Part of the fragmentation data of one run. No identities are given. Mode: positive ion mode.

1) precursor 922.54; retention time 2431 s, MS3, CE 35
311.243(2.5);355.213(4.1);377.740(2.0);410.291(3.1);440.228(2.7);456.354(7.5);458.831(2.5);465.109(2.4);492.333(2.1);494.244(6.0)
497.264(3.4);511.508(9.2);523.529(3.1);592.459(2.7);604.211(3.7);612.489(3.4);619.389(9.6);622.453(18.4);623.432(6.5);637.353(6.5)
640.443(67.9);651.391(2.5);686.545(2.2);704.565(20.0);705.492(11.2);706.562(5.9);722.310(100.0);723.411(30.8);724.367(7.4);741.444(38.9)
791.509(3.0);868.727(2.4);869.361(4.1);887.659(2.9);904.441(67.8);905.538(10.7)

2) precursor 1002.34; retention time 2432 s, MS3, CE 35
511.361(3.8);591.401(3.2);619.564(2.8);704.522(12.4);886.362(11.0);887.604(5.8);904.536(100.0);984.488(6.1)

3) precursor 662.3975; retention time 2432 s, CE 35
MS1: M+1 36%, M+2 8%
200.111(2.2);228.108(4.7);253.228(2.2);305.199(5.1);323.377(2.4);324.331(2.2);341.368(15.1);376.317(2.0);418.350(8.6);435.332(2.6)
446.365(3.1);463.346(4.4);469.410(3.9);480.427(8.6);497.431(29.9);498.499(6.1);515.443(77.5);541.529(2.7);627.456(11.5);628.467(2.9)
644.643(18.1);645.508(100.0);646.590(2.4)

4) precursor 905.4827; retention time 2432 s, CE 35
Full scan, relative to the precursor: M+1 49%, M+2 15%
341.198(2.5);358.263(3.6);454.168(2.8);471.388(8.5);497.418(2.6);515.374(5.0);522.440(3.2);539.255(2.9);548.467(2.6);550.273(2.7)
567.315(5.0);584.379(4.9);645.541(6.7);662.485(70.1);706.374(2.7);712.514(3.7);723.502(4.9);740.472(28.2);741.513(8.6);758.494(67.4)
791.576(3.5);869.527(2.5);870.571(7.5);871.659(5.7);887.753(17.1);888.573(100.0);889.612(2.4)

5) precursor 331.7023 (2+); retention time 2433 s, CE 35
200.120(18.0);228.005(45.1);302.330(2.7);314.760(10.0);322.370(7.1);323.106(34.6);341.303(2.2);435.340(100.0);497.462(3.9);548.508(2.1)
558.442(3.3)

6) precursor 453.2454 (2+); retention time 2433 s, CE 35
166.074(7.7);216.098(4.4);226.034(13.5);227.059(2.1);244.089(25.2);322.335(21.6);323.178(2.3);341.167(2.2);344.863(2.4);353.802(3.1)
358.268(6.5);362.395(8.4);370.722(50.6);371.434(8.4);396.235(3.7);426.117(2.2);430.590(5.3);435.402(52.9);436.378(17.1);443.230(4.0)
444.701(79.4);445.612(3.7);471.248(21.5);548.415(14.6);549.341(4.1);567.314(7.2);584.392(17.3);585.483(2.3);645.476(3.5);662.478(100.0)
663.532(15.6);723.420(5.1);740.515(53.7);741.513(11.8);801.494(19.4);802.565(9.9)

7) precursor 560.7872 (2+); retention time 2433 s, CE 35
168.980(3.6);245.204(3.5);316.120(13.5);333.238(6.1);403.545(7.4);467.912(3.1);476.860(77.0);477.476(24.5);480.410(8.7);496.441(4.2)
525.648(28.4);542.445(4.0);543.406(2.9);551.796(8.0);552.437(5.8);579.381(5.1);641.428(13.1);642.400(3.2);658.474(2.6);708.500(5.0)
709.425(2.1);787.595(3.0);788.457(12.2);789.363(2.7);805.443(100.0);806.551(31.7);845.407(10.3);952.548(27.0);953.594(11.7);973.546(15.2)
974.541(7.9)

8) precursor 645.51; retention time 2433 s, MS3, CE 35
210.990(13.1);262.176(2.3);305.269(12.7);306.336(2.1);307.255(4.6);322.392(2.7);324.121(7.3);418.267(8.5);419.166(4.8);428.431(2.3)
435.500(3.1);446.394(15.8);452.455(3.5);462.534(3.9);463.465(11.5);480.354(53.9);481.379(2.8);498.415(100.0);499.344(3.5);532.169(6.7)
586.536(2.6);593.552(2.3);610.475(12.0);611.397(9.9);627.502(27.1);628.546(20.1)

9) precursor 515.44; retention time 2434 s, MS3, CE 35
175.120(14.7);211.136(2.3);228.167(7.2);271.177(6.2);324.288(2.4);341.273(20.0);463.390(4.7);480.463(7.7);481.464(6.6);497.498(15.9)
498.432(100.0)

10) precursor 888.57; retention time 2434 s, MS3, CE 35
322.285(2.8);324.360(3.6);341.050(13.2);366.341(2.0);409.181(2.5);418.477(2.7);425.519(2.8);426.310(3.5);437.040(6.6);454.252(20.6)
480.201(3.4);505.333(2.1);532.321(3.4);539.378(6.9);548.250(2.6);550.329(2.2);567.262(5.8);645.564(7.1);662.579(58.1);689.500(5.0)
695.618(3.0);705.499(2.9);706.325(4.1);723.436(39.0);724.438(3.5);741.527(100.0);842.687(3.1);853.559(4.8);854.399(2.8);860.661(3.1)
870.536(30.4);871.640(63.6)

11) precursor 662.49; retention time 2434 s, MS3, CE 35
227.798(5.2);253.176(4.2);305.255(7.3);341.270(12.2);376.280(2.4);418.291(7.8);480.333(4.1);497.375(24.6);498.317(5.8);515.441(62.2)
548.462(4.4);610.238(4.4);627.541(6.3);644.562(9.9);645.592(100.0)

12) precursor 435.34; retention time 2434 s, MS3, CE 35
211.146(9.9);253.232(67.4);263.225(5.9);270.269(64.9);271.372(2.6);288.339(100.0);305.173(12.2);376.290(3.0);399.686(2.2);400.318(48.3)
418.391(19.8)

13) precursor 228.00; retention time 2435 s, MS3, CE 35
200.153(100.0)

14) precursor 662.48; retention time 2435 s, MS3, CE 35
200.027(2.8);228.173(8.1);262.921(2.8);305.321(2.8);322.100(4.7);323.274(9.2);324.191(3.1);341.273(20.3);376.331(5.1);401.431(2.3)
418.324(7.3);435.267(3.9);446.329(2.1);463.374(3.1);469.458(2.1);480.109(4.6);481.554(2.6);497.390(32.1);498.513(7.6);515.475(81.7)
516.435(6.6);541.513(6.6);548.489(3.1);585.486(3.1);627.450(7.4);644.649(16.1);645.500(100.0);646.546(11.0)

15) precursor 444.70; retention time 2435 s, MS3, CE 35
157.119(4.2);165.949(3.5);226.046(2.8);228.025(2.7);242.930(2.3);244.095(15.6);322.371(18.5);324.262(9.9);331.792(2.8);339.999(2.3)
341.245(16.6);362.585(5.8);378.832(2.5);401.340(81.6);401.955(10.6);402.914(4.0);418.125(3.7);419.049(3.9);421.864(19.4);422.541(5.6)
426.068(4.5);427.298(56.6);435.647(100.0);436.496(15.4)

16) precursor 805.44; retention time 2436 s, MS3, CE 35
231.281(2.2);276.216(2.2);288.151(3.1);326.209(19.7);358.027(2.2);385.121(2.7);404.465(2.6);432.143(3.9);445.189(12.8);461.590(4.3)
473.240(8.4);480.393(20.7);494.542(4.6);502.392(13.2);512.210(2.8);530.343(16.4);579.413(21.3);602.318(2.7);649.686(2.4);658.392(100.0)
676.288(4.1);708.580(3.4);751.456(4.4);769.481(8.1);787.535(13.6)

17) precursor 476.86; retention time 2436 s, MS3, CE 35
217.226(2.9);227.096(2.0);245.141(6.5);333.306(7.0);345.827(5.1);374.322(15.4);403.464(100.0);412.440(3.6);444.528(2.4);445.462(6.6)
455.366(3.5);459.022(8.4);467.919(30.2);468.859(8.0)

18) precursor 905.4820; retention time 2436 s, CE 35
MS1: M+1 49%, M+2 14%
341.292(3.2);358.049(5.7);454.198(2.3);471.387(10.5);515.444(4.1);522.202(2.9);531.390(2.1);539.322(2.1);548.450(3.6);567.408(2.4)
584.341(6.3);628.478(2.0);645.630(6.9);661.822(3.3);662.510(71.2);712.597(3.6);723.454(7.8);740.503(26.7);741.493(7.9);758.553(73.6)
870.537(6.9);871.577(6.3);887.744(20.3);888.579(100.0);889.598(2.3)

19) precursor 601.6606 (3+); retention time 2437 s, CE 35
545.233(100.0);546.058(5.1);568.845(2.1);695.094(3.1);817.265(53.9)

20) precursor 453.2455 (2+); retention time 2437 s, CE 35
166.056(8.0);216.191(6.3);226.017(13.5);227.047(2.4);243.997(29.1);322.334(22.0);323.274(2.8);341.273(4.3);344.765(2.2);353.511(3.4)
358.321(7.4);362.312(11.9);370.828(70.9);426.108(2.7);427.267(3.0);430.709(5.9);435.446(67.0);436.422(16.2);443.294(2.5);444.650(81.0)
445.338(6.7);471.204(22.4);472.360(2.2);548.447(21.3);549.481(3.1);550.240(2.5);566.888(4.7);567.579(5.3);584.253(15.0);662.469(100.0)
663.492(16.6);723.450(6.8);740.459(56.0);741.493(14.2);801.535(22.0);802.564(6.7)

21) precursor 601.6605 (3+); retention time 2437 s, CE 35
545.151(100.0);546.276(2.4);695.196(2.8);817.126(54.1)

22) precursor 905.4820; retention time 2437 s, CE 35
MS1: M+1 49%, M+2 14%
341.180(3.7);358.231(4.9);435.341(2.4);453.288(2.5);454.240(2.9);471.224(9.9);472.295(3.5);480.315(2.3);497.398(2.8);515.545(5.0)
522.424(2.4);539.357(2.5);548.448(3.7);549.674(3.0);567.328(4.4);584.353(6.3);645.500(5.8);646.602(2.6);662.508(70.0);663.531(25.9)
706.492(4.1);712.648(3.1);723.464(7.2);724.457(3.7);740.444(25.3);741.516(14.7);742.636(2.9);758.516(67.7);759.631(29.4);791.445(2.5)
869.731(2.8);870.629(6.9);871.537(7.2);887.770(21.4);888.559(100.0);889.555(54.9)

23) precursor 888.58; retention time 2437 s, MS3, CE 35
323.195(2.6);324.145(7.8);341.144(13.8);367.390(3.3);392.101(2.5);426.182(7.6);435.886(4.2);437.081(10.5);453.976(30.7);487.443(2.5)
494.160(2.7);515.569(6.0);522.222(4.5);532.300(4.6);548.432(7.1);567.324(4.1);593.170(2.8);645.559(7.7);662.548(59.2);695.599(3.9)
705.238(2.4);706.375(7.3);707.482(2.3);723.452(37.7);724.448(6.4);741.563(100.0);757.284(3.0);774.233(4.7);791.496(3.8);825.068(5.6)
844.020(2.3);853.633(3.7);854.435(2.7);870.438(35.4);871.555(73.2);872.595(5.3)

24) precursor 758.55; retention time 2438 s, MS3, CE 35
323.374(2.6);358.081(5.7);407.313(2.2);426.187(2.3);435.421(2.9);443.203(3.4);453.254(3.4);471.111(12.7);498.639(5.2);515.445(58.6)
521.950(5.9);539.223(4.4);549.716(3.6);566.429(2.2);567.420(3.8);570.671(2.1);584.481(7.2);644.745(2.9);698.704(3.5);706.556(3.2)
712.681(3.3);722.297(2.5);723.449(4.2);724.273(6.3);740.560(19.9);741.554(100.0);742.582(3.7)

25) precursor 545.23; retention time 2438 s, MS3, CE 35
197.139(2.2);217.016(94.1);218.216(8.4);227.138(4.3);243.104(4.9);244.446(16.9);245.159(100.0);246.238(9.0);325.851(3.1);326.465(2.6)
333.584(3.1);353.544(3.5);359.242(3.0);374.420(3.4);384.443(3.4);393.377(3.2);409.301(4.6);430.690(5.0);443.457(2.2);458.654(7.9)
459.515(5.5);463.641(20.9);464.279(6.2);468.509(2.9);471.316(10.1);474.456(7.9);480.420(3.1);489.886(5.4);495.573(13.1);496.272(5.4)
501.868(9.6);507.810(16.3);516.779(8.8);529.977(13.5);532.608(5.6);533.620(9.7)

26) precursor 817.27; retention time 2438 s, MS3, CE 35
326.097(2.6);570.224(4.2);581.904(2.6);602.572(3.0);629.286(6.8);630.032(6.0);638.477(2.4);677.688(2.1);686.257(13.3);687.181(11.0)
689.652(2.7);695.177(100.0);717.445(3.4);731.492(4.4);742.767(4.3);743.570(2.4);751.635(19.7);760.325(3.8);767.809(2.3);769.022(3.9)
774.516(3.6);785.497(2.3);808.338(10.9)

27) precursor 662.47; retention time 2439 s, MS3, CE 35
211.210(4.5);228.044(6.5);253.041(3.3);282.464(2.7);305.274(3.0);322.316(3.3);324.250(4.6);341.464(11.3);367.240(2.3);418.174(5.3)
435.448(4.3);438.492(5.8);463.388(4.7);469.504(6.0);479.862(3.2);497.503(45.0);498.552(8.8);515.473(82.2);516.528(5.1);548.385(3.1)
610.682(2.4);627.477(13.1);628.682(2.6);644.539(13.9);645.511(100.0);646.484(4.5)

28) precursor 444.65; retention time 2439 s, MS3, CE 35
165.959(3.7);198.248(7.6);211.109(2.4);226.121(4.6);244.128(12.9);314.806(4.2);322.460(15.7);323.275(4.1);324.171(15.8);340.095(6.4)
341.299(20.5);342.127(3.9);352.848(5.9);353.836(6.7);356.260(2.8);362.238(17.9);371.322(5.9);388.342(3.3);393.039(3.3);401.346(100.0)
402.027(4.4);407.109(2.6);419.393(6.4);421.906(12.8);427.372(72.6);428.418(2.1);435.618(92.4);436.400(37.9)

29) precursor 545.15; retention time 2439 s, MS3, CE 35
217.134(83.6);218.205(4.7);226.109(3.4);227.092(6.1);243.011(2.9);245.023(100.0);246.086(7.6);325.574(4.3);375.227(3.4);375.985(3.8)
387.727(2.7);393.997(2.5);411.408(2.6);415.150(2.6);445.112(6.0);446.261(4.1);458.328(10.2);459.043(3.1);463.810(18.5);471.175(18.5)
472.023(2.8);473.368(5.0);474.307(5.7);485.867(2.9);495.374(2.6);501.454(10.9);507.176(7.4);507.827(5.4);508.648(4.0);512.812(5.7)
516.776(3.9);523.894(10.1);529.916(17.1);532.472(23.9);533.379(3.1);534.329(5.2)

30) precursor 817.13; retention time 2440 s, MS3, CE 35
326.058(7.2);471.284(3.0);542.383(2.8);570.353(4.7);581.944(4.7);602.363(3.0);615.475(2.8);620.777(4.7);629.349(14.9);630.134(7.5)
658.313(3.1);677.330(2.7);686.262(28.7);687.159(10.2);689.512(3.2);694.979(100.0);695.588(20.0);703.090(2.7);713.463(3.9);717.360(11.3)
731.524(11.9);742.926(5.0);743.653(3.0);751.553(38.4);752.273(5.4);760.027(5.1);760.651(6.6);768.682(9.8);774.404(2.6);785.480(4.1)
794.189(5.9);799.223(3.2);808.128(6.5);809.111(3.0)

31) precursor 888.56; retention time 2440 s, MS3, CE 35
260.254(5.9);306.307(4.2);324.049(8.8);341.161(14.6);400.336(4.3);404.357(3.8);419.852(9.8);426.189(8.8);435.377(2.8);436.107(2.9)
437.366(5.5);454.239(21.3);471.375(3.7);505.450(5.0);514.656(3.1);515.412(12.9);522.282(7.3);531.379(9.3);539.475(5.2);549.946(5.6)
567.452(3.4);645.580(3.0);646.603(11.1);662.552(45.0);663.535(25.4);706.642(5.6);707.323(2.8);723.422(29.9);724.729(4.0);741.602(100.0)
742.530(19.2);835.774(2.6);854.642(9.1);870.435(22.4);871.475(84.7);872.697(13.4)

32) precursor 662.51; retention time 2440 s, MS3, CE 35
228.002(2.8);282.101(3.0);323.439(3.2);324.571(2.5);341.283(14.5);376.302(2.7);384.312(2.4);418.129(6.9);435.328(4.1);446.240(2.3)
462.332(2.3);463.285(2.8);469.327(2.2);479.898(3.6);480.622(2.3);497.541(28.9);498.482(9.4);515.464(84.4);516.480(4.0);541.638(2.2)
610.180(2.1);627.561(6.2);628.296(3.7);645.439(100.0);646.440(18.3)

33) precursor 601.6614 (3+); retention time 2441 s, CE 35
545.233(100.0);695.307(2.6);817.217(47.7)

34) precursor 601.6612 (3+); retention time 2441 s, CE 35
545.151(100.0);817.114(50.2)

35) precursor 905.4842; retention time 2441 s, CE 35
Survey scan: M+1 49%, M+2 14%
322.101(2.2);358.203(3.4);435.391(3.2);443.244(2.6);454.247(3.8);471.288(8.3);497.492(2.3);515.556(4.7);522.123(3.6);548.394(3.8)
550.419(2.0);567.118(4.9);584.410(3.4);644.613(2.2);645.618(6.9);662.493(63.7);706.439(3.3);712.548(3.2);723.381(6.0);740.560(21.7)
741.612(8.7);757.939(4.6);758.556(60.6);791.575(4.2);870.537(6.7);871.574(5.7);887.734(22.6);888.549(100.0);889.526(2.3)

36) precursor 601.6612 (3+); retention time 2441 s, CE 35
545.301(100.0);546.400(2.2);816.989(23.8);817.680(25.7)

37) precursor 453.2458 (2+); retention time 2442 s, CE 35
166.080(9.1);216.128(7.7);226.067(11.4);244.044(32.9);322.217(24.1);323.191(2.8);341.233(4.5);353.656(3.9);358.249(5.5);362.231(11.8)
362.859(2.7);370.812(61.1);396.327(3.4);426.065(2.4);430.278(3.7);430.936(4.4);435.415(52.0);436.379(17.1);444.695(77.1);445.461(4.2)
471.258(22.5);472.350(3.8);497.576(2.9);548.452(19.6);549.510(2.3);550.254(2.4);556.348(3.5);567.279(9.4);584.290(17.6);662.469(100.0)
663.481(17.4);723.448(5.4);740.510(54.6);741.448(10.4);801.476(17.5);802.515(10.5)

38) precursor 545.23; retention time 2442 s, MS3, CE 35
197.230(2.3);217.144(81.2);218.061(2.6);227.062(8.2);243.330(4.5);245.117(100.0);246.114(4.9);326.190(8.8);348.322(3.2);387.939(2.1)
430.588(5.7);457.694(3.0);458.961(8.9);463.926(21.9);466.992(3.4);471.310(9.1);489.585(22.1);490.405(3.5);495.525(8.8);501.531(16.7)
507.590(9.3);509.418(4.5);512.826(4.7);516.966(6.6);518.280(3.0);523.813(3.3);527.013(2.5);530.097(4.8);532.840(16.4);533.818(4.3)

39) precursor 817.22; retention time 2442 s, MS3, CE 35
245.159(2.4);326.256(2.2);471.392(2.3);570.456(4.0);602.546(3.6);621.199(2.9);629.440(5.7);630.116(3.9);658.503(2.3);677.511(2.4)
686.255(8.6);687.104(8.0);695.184(100.0);717.473(3.7);731.484(5.5);751.503(24.9);752.126(10.2);760.647(5.3);768.603(8.0);785.424(3.6)
808.359(9.5);809.210(2.5)

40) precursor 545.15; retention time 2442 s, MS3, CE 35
217.121(43.2);218.076(6.3);245.130(100.0);326.437(2.7);359.452(4.7);375.832(2.1);421.642(2.6);443.223(3.9);446.202(2.6);449.058(5.1)
451.889(2.6);459.052(6.6);463.810(51.4);471.376(9.2);473.358(8.2);482.913(2.1);495.721(5.3);496.630(2.4);501.571(6.1);506.595(4.6)
507.503(15.0);512.884(14.8);529.812(11.3);533.540(9.7)

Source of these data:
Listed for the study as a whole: food metagenome, blank sample
MS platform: LTQ-FT (Thermo Fisher Scientific)
Run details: organism: food metagenome; food: Cheeses (processed)
Title: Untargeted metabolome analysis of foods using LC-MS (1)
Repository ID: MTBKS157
